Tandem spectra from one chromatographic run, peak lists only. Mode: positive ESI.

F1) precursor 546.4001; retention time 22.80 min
165.899 (3); 178.021 (4); 196.775 (4); 205.076 (4); 205.085 (9); 205.094 (23); 205.111 (6); 206.952 (4); 209.118 (7); 235.133 (4); 247.205 (12); 258.707 (3); 258.716 (4); 266.746 (4); 279.160 (8); 284.069 (14); 291.232 (43); 296.703 (4); 315.180 (9); 317.248 (8); 335.258 (45); 403.232 (100); 410.113 (4); 418.486 (5); 441.321 (8); 472.433 (6); 485.347 (9); 498.102 (4)

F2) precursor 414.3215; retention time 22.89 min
111.017 (6); 115.096 (6); 117.960 (6); 127.992 (7); 136.836 (5); 180.053 (6); 187.949 (7); 205.006 (12); 205.091 (47); 229.125 (6); 249.890 (7); 262.948 (7); 271.154 (100); 274.253 (8); 284.069 (25); 284.197 (6); 302.363 (8); 328.194 (6); 329.664 (11); 335.031 (8); 369.455 (6); 395.422 (7); 401.924 (6)

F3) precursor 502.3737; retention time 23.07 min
134.088 (3); 135.860 (2); 165.091 (9); 201.837 (3); 205.006 (3); 205.082 (4); 205.092 (17); 205.109 (3); 229.795 (3); 249.791 (2); 263.011 (2); 271.321 (2); 274.243 (3); 279.163 (4); 283.876 (3); 284.070 (9); 291.232 (29); 315.179 (4); 328.747 (2); 335.257 (5); 340.716 (3); 359.206 (100); 418.488 (3); 455.017 (3); 472.428 (3)

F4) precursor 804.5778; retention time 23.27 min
236.149 (5); 266.027 (4); 282.355 (4); 284.069 (14); 286.693 (4); 375.397 (4); 389.477 (4); 448.708 (5); 449.931 (4); 502.352 (100); 520.363 (92); 617.050 (4); 646.144 (8); 670.013 (4); 675.627 (4); 677.964 (4); 724.111 (4); 727.292 (5); 754.988 (4); 758.558 (4); 779.188 (4); 804.577 (25)

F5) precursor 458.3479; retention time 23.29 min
167.831 (3); 205.006 (4); 205.075 (3); 205.083 (7); 205.092 (19); 205.111 (5); 215.264 (3); 258.815 (4); 263.269 (3); 268.725 (3); 284.069 (11); 291.232 (4); 315.180 (100); 329.672 (4); 364.055 (4); 376.897 (3); 411.364 (3); 418.470 (4); 418.872 (4); 440.520 (3); 448.716 (4)

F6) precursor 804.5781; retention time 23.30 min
236.149 (7); 258.711 (4); 274.177 (4); 284.069 (12); 366.898 (3); 419.343 (4); 470.278 (3); 472.437 (6); 476.527 (4); 482.221 (4); 484.772 (4); 502.054 (4); 502.353 (100); 505.172 (4); 520.363 (87); 561.951 (4); 566.313 (4); 646.153 (8); 665.079 (4); 727.356 (5); 804.576 (17)

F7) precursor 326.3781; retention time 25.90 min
88.029 (6); 89.117 (8); 137.987 (7); 142.184 (7); 144.865 (6); 173.073 (6); 174.992 (13); 186.222 (17); 187.227 (9); 205.012 (10); 205.097 (52); 205.117 (9); 205.183 (10); 210.195 (7); 249.893 (7); 251.000 (18); 268.853 (7); 284.069 (27); 326.378 (100)

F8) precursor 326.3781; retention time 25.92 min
92.999 (6); 103.108 (6); 126.925 (6); 151.083 (6); 174.993 (10); 175.810 (6); 178.062 (5); 186.221 (17); 201.759 (12); 205.087 (10); 205.096 (36); 205.181 (9); 213.029 (6); 241.180 (6); 249.878 (9); 251.000 (15); 274.246 (8); 284.070 (21); 294.706 (7); 326.378 (100)

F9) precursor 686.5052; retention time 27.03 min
186.998 (6); 188.778 (7); 201.760 (10); 205.099 (45); 240.301 (6); 255.232 (100); 258.859 (6); 258.943 (6); 274.277 (6); 279.159 (8); 284.070 (22); 325.019 (6); 329.685 (9); 342.693 (6); 373.320 (7); 415.381 (6); 430.370 (6); 450.330 (6); 468.717 (6); 472.486 (8); 505.348 (6); 537.586 (10); 614.917 (7); 616.592 (6); 646.182 (9); 660.227 (6); 674.719 (7); 680.601 (6)

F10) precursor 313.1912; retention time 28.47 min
87.974 (5); 121.010 (4); 121.128 (5); 124.138 (4); 138.041 (5); 172.980 (5); 196.120 (6); 201.762 (6); 205.004 (6); 205.088 (37); 205.107 (6); 207.077 (6); 207.205 (5); 209.974 (6); 251.936 (5); 256.029 (5); 257.129 (34); 258.132 (100); 273.257 (5); 284.070 (18); 299.874 (5); 302.368 (5); 310.063 (5)

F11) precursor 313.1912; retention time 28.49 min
76.067 (3); 80.032 (3); 81.989 (3); 152.828 (3); 164.081 (3); 201.764 (4); 205.003 (4); 205.089 (19); 205.105 (3); 205.175 (4); 211.200 (3); 213.777 (3); 257.128 (33); 258.132 (100); 260.119 (4); 261.937 (3); 269.207 (4); 274.266 (4); 284.070 (11); 305.701 (4)

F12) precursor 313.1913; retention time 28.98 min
87.956 (5); 100.949 (5); 108.882 (5); 114.915 (5); 117.976 (5); 165.911 (6); 173.127 (6); 174.179 (5); 201.765 (10); 205.089 (38); 205.174 (5); 221.814 (5); 249.896 (6); 257.129 (100); 266.033 (5); 283.974 (6); 284.070 (18); 286.069 (6); 294.920 (6); 305.313 (7)

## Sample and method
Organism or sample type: Chlorella sorokiniana
Mass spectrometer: LTQ Orbitrap
Extract: butanol
Material: culture
Data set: Thesis - Chapter 3: Extraction Solvent
Accession: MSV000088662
